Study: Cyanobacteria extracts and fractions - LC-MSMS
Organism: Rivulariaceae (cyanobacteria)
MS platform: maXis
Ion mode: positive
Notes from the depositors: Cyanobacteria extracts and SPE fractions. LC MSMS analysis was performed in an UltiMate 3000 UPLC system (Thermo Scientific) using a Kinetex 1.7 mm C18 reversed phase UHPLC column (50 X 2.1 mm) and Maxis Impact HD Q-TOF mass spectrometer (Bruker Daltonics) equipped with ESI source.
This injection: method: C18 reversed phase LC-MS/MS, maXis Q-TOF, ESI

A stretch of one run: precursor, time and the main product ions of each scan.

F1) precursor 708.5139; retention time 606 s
708.514	3
668.366	2
665.464	10
664.458	41
663.454	81
644.430	4
637.407	3
609.397	9
608.395	44
607.391	100
553.331	6
552.331	39
551.328	97
497.276	4
496.267	29
495.263	85
440.199	5
439.198	17

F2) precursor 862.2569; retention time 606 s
445.115	11
430.083	9
429.083	24
372.093	10
371.092	32
360.020	9
359.019	31
357.059	12
356.062	33
355.061	100
341.008	11
300.050	8
299.050	33
284.997	14
281.037	12
238.063	11
237.062	54
223.046	15

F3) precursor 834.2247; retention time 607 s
445.114	7
430.083	7
429.083	18
373.086	8
372.094	13
371.092	38
359.020	21
357.059	18
356.061	34
355.061	100
341.007	7
300.050	11
299.049	44
297.069	11
284.996	16
281.038	14
225.026	10
223.046	32

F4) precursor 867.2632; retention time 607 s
430.084	11
429.083	23
373.087	10
372.093	13
371.093	31
360.020	10
359.020	30
357.058	24
356.061	38
355.061	100
341.008	10
300.050	9
299.050	33
284.996	15
281.037	11
238.064	13
237.062	58
223.046	13

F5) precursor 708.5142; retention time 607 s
667.375	1
665.464	7
664.458	36
663.455	74
644.434	2
610.401	2
609.399	9
608.394	42
607.391	99
553.330	7
552.330	39
551.328	100
497.269	5
496.266	33
495.263	90
440.201	4
439.200	17
383.136	2

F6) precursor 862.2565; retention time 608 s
445.114	10
430.084	8
429.083	23
372.093	10
371.093	33
360.020	9
359.020	29
357.059	13
356.061	30
355.061	100
341.008	10
300.050	8
299.049	33
284.996	15
281.037	12
238.064	9
237.062	49
223.046	14

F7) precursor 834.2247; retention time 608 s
430.083	7
429.083	18
373.086	8
372.093	13
371.093	36
359.019	20
357.059	18
356.061	35
355.061	100
341.008	7
300.050	11
299.049	41
297.070	12
284.996	15
281.037	14
225.026	11
224.046	7
223.046	33

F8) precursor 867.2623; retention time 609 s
445.113	10
430.083	12
429.083	23
373.088	10
372.094	12
371.092	31
360.020	11
359.020	30
357.059	25
356.061	39
355.061	100
341.008	9
299.049	31
284.997	15
281.037	12
238.064	14
237.063	60
223.046	14

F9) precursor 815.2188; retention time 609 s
415.029	18
359.019	27
357.058	18
356.060	37
355.061	100
344.967	8
341.009	8
300.050	17
299.049	62
284.996	25
281.037	21
240.080	8
239.078	40
225.025	19
221.066	19
167.032	15
149.020	18
147.040	8

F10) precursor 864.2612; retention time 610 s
445.114	11
430.083	10
429.083	24
372.093	12
371.092	33
360.020	9
359.019	30
357.059	18
356.061	33
355.060	100
341.008	10
300.050	9
299.049	31
284.997	14
281.037	11
238.063	11
237.062	56
223.045	14

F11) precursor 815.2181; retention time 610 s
415.030	16
359.019	27
357.058	17
356.061	37
355.060	100
344.965	10
300.050	17
299.049	58
284.996	25
281.037	22
266.985	8
240.079	10
239.078	39
225.025	17
221.066	19
167.032	17
149.020	18
147.040	9

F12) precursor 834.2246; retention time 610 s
429.083	18
373.083	7
372.094	13
371.092	33
360.019	7
359.019	19
357.060	20
356.061	35
355.060	100
301.048	7
300.050	12
299.049	41
297.069	11
284.996	19
281.038	14
225.026	11
224.047	8
223.046	30

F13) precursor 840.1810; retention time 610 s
840.180	100
838.483	18
837.484	29
373.090	8
372.092	7
371.092	6
361.016	7
359.019	6
358.058	11
357.059	24
356.061	22
355.062	21
301.046	11
300.052	8
299.050	15
284.994	8
225.041	6
223.046	12

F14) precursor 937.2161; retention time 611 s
874.225	7
873.227	14
872.225	35
871.225	65
870.226	89
869.227	100
615.140	6
543.117	13
542.119	25
541.118	43
468.099	6
467.098	14
448.088	11
447.086	25
375.062	7
374.065	14
373.064	45
299.043	6

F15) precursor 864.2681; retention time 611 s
445.114	9
430.083	9
429.083	23
372.094	11
371.093	30
360.020	10
359.020	33
357.059	19
356.061	34
355.061	100
341.008	11
300.050	8
299.050	33
284.997	16
281.038	12
238.064	14
237.062	60
223.046	15

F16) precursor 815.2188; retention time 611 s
813.471	13
812.469	33
811.465	35
589.482	11
415.031	16
359.019	26
357.057	19
356.061	36
355.061	100
300.049	18
299.050	59
284.996	26
281.037	18
239.079	40
225.025	17
221.067	20
167.032	24
149.020	20

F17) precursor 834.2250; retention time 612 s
563.462	11
430.081	8
429.082	19
373.087	8
372.094	16
371.092	44
360.020	8
359.019	22
357.058	20
356.060	38
355.061	100
300.050	10
299.049	48
297.069	10
284.997	21
281.037	13
225.025	15
223.046	32

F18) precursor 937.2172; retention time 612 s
873.227	15
872.230	30
871.228	58
870.227	100
869.229	100
658.260	11
657.256	18
570.244	15
569.235	20
543.116	10
542.116	17
541.117	53
467.096	19
448.087	9
447.085	17
375.061	10
374.066	17
373.065	45

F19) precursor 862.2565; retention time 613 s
445.114	9
430.083	11
429.083	22
372.093	10
371.093	31
360.020	8
359.019	30
357.059	13
356.062	30
355.061	100
341.008	9
300.050	7
299.049	34
284.996	13
281.037	9
238.063	10
237.062	48
223.045	11

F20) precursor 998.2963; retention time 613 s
445.114	19
431.081	10
430.083	15
429.082	39
373.086	11
372.093	18
371.093	52
360.021	10
359.019	32
357.059	18
356.061	32
355.060	100
341.008	10
300.050	8
299.049	31
284.997	11
281.037	8
223.046	13

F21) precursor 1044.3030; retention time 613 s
772.086	30
771.081	45
683.012	51
669.964	26
668.954	38
594.936	26
534.969	25
429.082	27
359.019	38
356.062	27
355.062	100
299.049	66
239.078	91
225.025	26
221.066	50
167.033	41
149.020	57
147.040	25

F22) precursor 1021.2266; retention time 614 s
1021.226	100
1019.241	12
615.136	5
542.120	4
541.118	12
507.093	4
467.096	5
429.083	6
415.029	3
359.019	5
355.063	9
299.050	9
281.036	3
239.080	7
225.026	3
221.065	4
167.031	4
149.021	4

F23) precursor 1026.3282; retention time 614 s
1024.224	76
1023.224	100
1022.228	49
616.139	7
615.139	16
543.116	14
542.119	20
541.119	49
507.091	12
467.097	10
429.083	12
415.031	6
359.021	6
357.059	6
355.060	19
299.049	11
281.037	6
239.079	10

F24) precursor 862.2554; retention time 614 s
445.114	9
430.083	9
429.082	22
373.084	8
372.091	10
371.092	30
359.019	29
357.059	12
356.060	29
355.060	100
341.005	10
299.050	30
297.069	8
284.995	16
281.036	10
238.064	10
237.062	46
223.046	12

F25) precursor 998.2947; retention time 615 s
445.114	19
431.081	9
430.082	15
429.082	36
373.086	11
372.093	17
371.092	50
360.019	10
359.019	32
357.059	18
356.060	32
355.060	100
341.008	9
300.050	8
299.049	31
284.996	12
281.037	10
223.045	13

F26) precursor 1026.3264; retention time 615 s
1024.225	72
1023.226	100
1022.231	41
616.139	13
615.140	24
543.116	29
542.118	41
541.119	77
507.093	19
467.095	26
429.081	19
359.020	20
357.058	11
356.064	12
355.060	29
300.048	12
299.049	27
239.079	19

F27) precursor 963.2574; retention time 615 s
430.084	18
429.082	48
415.029	27
360.021	21
359.019	73
356.061	27
355.060	72
341.008	22
301.046	17
300.049	23
299.049	100
284.997	17
281.037	35
239.078	62
225.025	39
221.067	27
167.032	28
149.020	25

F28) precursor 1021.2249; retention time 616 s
1021.223	100
1019.235	28
615.137	10
542.118	10
541.119	31
507.088	10
467.096	10
430.080	7
429.083	16
359.018	15
356.062	9
355.060	29
299.049	28
281.037	8
239.077	16
225.026	10
221.065	7
167.033	8

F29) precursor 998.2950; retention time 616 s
445.114	18
431.081	9
430.083	15
429.083	36
373.088	10
372.093	17
371.092	48
360.020	11
359.019	34
357.059	19
356.061	33
355.060	100
341.007	11
300.050	8
299.049	31
284.996	14
281.037	11
223.045	14

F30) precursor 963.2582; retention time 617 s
503.105	25
430.083	24
429.083	57
415.030	33
360.019	19
359.019	70
357.059	16
356.061	29
355.061	86
341.008	23
300.049	28
299.049	100
281.038	37
239.078	65
225.025	36
221.066	30
167.032	25
149.019	27

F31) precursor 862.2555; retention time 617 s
589.476	7
430.081	10
429.084	28
373.085	9
371.093	29
360.017	9
359.020	30
357.060	11
356.062	23
355.061	100
341.006	15
300.048	8
299.049	28
284.995	9
281.036	8
237.062	39
225.026	11
223.044	14

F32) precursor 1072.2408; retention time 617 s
1007.252	17
1006.251	34
1005.250	59
1004.252	67
1003.250	77
617.141	10
616.139	16
615.140	28
581.112	11
544.114	9
543.117	32
542.120	45
541.118	100
508.092	14
507.091	35
468.096	10
467.098	21
433.070	13

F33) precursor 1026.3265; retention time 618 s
1024.223	69
1023.224	100
1022.225	42
616.139	9
615.138	17
544.119	8
543.119	23
542.120	29
541.118	61
507.090	17
467.097	20
433.071	8
429.083	13
359.020	16
355.061	19
299.049	14
239.077	12
221.067	8

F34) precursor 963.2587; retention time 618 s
503.103	14
430.082	22
429.083	47
415.030	33
360.019	18
359.019	72
356.060	33
355.061	80
341.007	19
300.050	28
299.049	100
284.997	14
281.036	34
239.078	71
225.024	36
221.067	31
167.032	25
149.019	32

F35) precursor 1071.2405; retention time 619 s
1007.249	14
1006.247	30
1005.248	55
1004.252	72
1003.253	73
617.135	13
616.142	14
615.141	30
581.112	15
544.120	10
543.117	34
542.118	41
541.118	100
509.091	10
508.090	14
507.092	40
467.097	25
433.071	10

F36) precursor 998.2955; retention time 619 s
503.104	8
445.115	18
431.080	9
430.084	14
429.082	37
373.083	9
372.093	16
371.093	49
360.020	12
359.019	34
357.059	20
356.061	37
355.061	100
341.007	10
299.050	36
284.996	16
281.037	9
223.045	12

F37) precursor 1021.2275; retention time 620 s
1021.226	100
1019.231	5
773.079	1
670.954	1
616.137	1
615.137	2
542.124	2
541.118	5
507.091	1
355.061	2
299.050	4
281.038	2
239.080	3
225.026	1
221.067	3
167.031	1
149.020	2
147.040	1

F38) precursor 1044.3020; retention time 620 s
846.102	28
772.084	26
771.080	31
757.029	29
685.008	28
683.006	54
669.958	36
668.960	30
608.991	29
594.936	48
355.059	45
299.048	42
239.077	100
225.025	43
221.066	61
167.032	59
149.019	55
147.040	31

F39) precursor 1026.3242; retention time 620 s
1024.226	75
1023.225	100
1022.225	47
616.136	4
615.141	5
543.120	6
542.115	8
541.117	16
507.089	4
467.098	4
433.067	4
429.080	3
359.018	3
355.063	7
299.046	7
239.078	4
225.025	3
149.020	3

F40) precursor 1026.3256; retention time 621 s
1024.217	69
1023.222	100
1022.227	27
691.158	8
690.162	9
615.131	17
543.124	17
542.120	25
541.118	33
507.088	20
429.084	13
359.017	10
357.059	7
355.061	21
299.050	23
281.039	7
239.080	12
167.033	12

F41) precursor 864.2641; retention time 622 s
815.495	11
590.477	13
589.482	20
445.111	15
429.081	22
373.088	10
372.093	16
371.092	30
359.018	25
357.058	31
356.062	34
355.060	100
299.049	35
284.998	14
281.035	11
238.063	13
237.062	47
223.044	13

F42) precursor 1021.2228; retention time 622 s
1021.221	100
1019.228	19
887.501	5
615.146	6
542.105	7
541.113	20
507.090	8
467.097	12
430.085	5
355.057	8
299.049	12
295.090	5
283.030	5
281.042	5
239.077	6
225.026	6
221.063	6
149.018	9

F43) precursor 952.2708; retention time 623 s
952.270	33
541.116	25
503.100	21
467.099	17
430.084	24
429.081	39
415.025	22
371.094	24
361.020	19
359.018	56
357.062	20
356.063	45
355.061	100
299.048	28
253.059	67
239.076	29
238.062	22
237.061	68

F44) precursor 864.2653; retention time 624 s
815.501	11
590.483	16
589.479	37
429.082	35
373.088	15
372.095	12
371.091	45
359.018	31
357.058	22
356.062	38
355.060	100
341.004	17
300.048	15
299.050	48
281.037	15
238.060	22
237.062	67
223.044	11

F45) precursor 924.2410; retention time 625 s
593.122	14
520.100	14
519.099	24
445.078	16
430.079	14
429.083	32
415.030	13
372.092	12
371.092	33
371.058	15
360.021	15
359.019	30
357.058	26
356.062	42
355.060	100
299.050	36
239.079	17
223.046	16

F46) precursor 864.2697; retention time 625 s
816.500	17
590.481	19
589.478	29
430.088	17
429.083	38
373.088	16
372.096	15
371.093	32
359.017	35
357.056	26
356.061	39
355.062	100
341.011	21
299.049	37
284.995	17
238.064	17
237.062	71
223.045	16

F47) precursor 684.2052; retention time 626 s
431.079	19
430.083	31
429.082	68
361.018	16
360.020	31
359.019	100
357.059	12
356.063	25
355.060	63
342.007	11
341.009	36
299.049	21
284.997	14
239.079	40
225.025	28
221.066	20
167.032	18
149.019	19

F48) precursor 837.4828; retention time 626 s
837.482	100
790.478	1
789.478	1
616.481	1
615.494	1
584.257	3
583.251	10
582.232	2
581.239	8
564.467	4
563.462	4
556.221	1
479.293	1
357.062	1
356.064	1
355.064	3
299.192	1
270.970	1

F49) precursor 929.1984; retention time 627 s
929.197	100
863.498	8
521.095	5
445.081	5
430.083	5
429.083	6
372.085	5
372.061	6
371.094	8
360.020	5
359.019	7
357.055	12
356.058	12
355.061	22
299.049	6
223.046	5
181.050	5
163.039	5

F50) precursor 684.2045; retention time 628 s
431.081	16
430.083	25
429.083	60
361.017	18
360.020	33
359.019	100
357.058	13
356.061	23
355.060	56
342.008	13
341.008	34
299.049	25
284.997	21
239.078	44
225.025	34
221.066	22
167.032	20
149.019	19

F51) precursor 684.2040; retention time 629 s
431.080	15
430.083	26
429.082	62
361.016	18
360.019	33
359.019	100
356.060	20
355.060	57
342.008	11
341.008	36
299.049	26
284.996	19
239.078	40
225.025	35
221.066	22
167.032	21
149.020	20
73.010	11

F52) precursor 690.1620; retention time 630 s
690.161	100
433.080	25
432.078	57
431.081	56
430.081	35
362.017	42
361.018	79
360.019	44
359.018	34
358.059	37
357.059	48
356.061	29
355.059	24
343.005	32
241.075	23
239.077	26
227.022	25
225.026	27

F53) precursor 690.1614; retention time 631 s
690.161	100
433.080	14
432.081	30
431.081	29
430.084	17
362.018	35
361.018	55
360.022	36
359.019	25
358.059	19
357.058	34
356.062	21
355.060	16
343.006	20
241.076	17
239.078	24
225.024	18
167.032	14

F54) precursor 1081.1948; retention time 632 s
1081.193	100
1079.238	16
1049.169	1
993.123	2
992.147	1
991.155	1
929.249	1
923.122	1
922.148	2
921.129	2
802.955	1
541.120	2
359.020	2
285.021	3
221.068	1
167.035	2

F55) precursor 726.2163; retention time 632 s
431.081	18
430.083	31
429.081	71
361.017	24
360.017	30
359.020	100
356.062	20
355.061	51
342.999	11
342.008	11
341.008	46
299.049	14
284.998	16
239.079	32
225.024	24
221.066	16
167.033	17
149.019	15

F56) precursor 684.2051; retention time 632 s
431.081	12
430.083	21
429.082	58
418.990	10
361.017	18
360.019	33
359.019	100
356.061	20
355.060	60
342.009	12
341.008	39
299.049	26
284.996	19
239.078	43
225.025	32
221.066	22
167.032	20
149.020	20

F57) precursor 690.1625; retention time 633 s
690.161	100
433.081	16
432.080	35
431.080	34
430.083	15
363.016	15
362.017	36
361.017	50
360.020	39
359.019	28
358.059	25
357.058	33
356.062	18
344.005	15
343.004	21
241.078	17
239.078	23
225.025	17

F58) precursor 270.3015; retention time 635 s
270.301	100
268.249	4
227.243	5
226.237	19
187.206	5
186.200	34
184.185	9

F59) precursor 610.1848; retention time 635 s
608.398	9
607.394	14
418.992	8
415.032	13
400.977	10
357.060	22
356.060	29
355.062	100
344.965	9
299.050	38
285.999	10
284.998	29
281.038	20
239.079	34
221.067	18
167.032	14
149.019	16
147.038	9

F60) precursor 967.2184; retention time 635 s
771.083	28
685.008	35
683.009	81
670.959	34
669.961	27
668.955	61
609.992	30
608.988	42
596.933	27
595.935	46
594.936	78
534.967	43
299.049	58
239.078	85
221.066	51
167.033	90
149.020	100
147.039	41
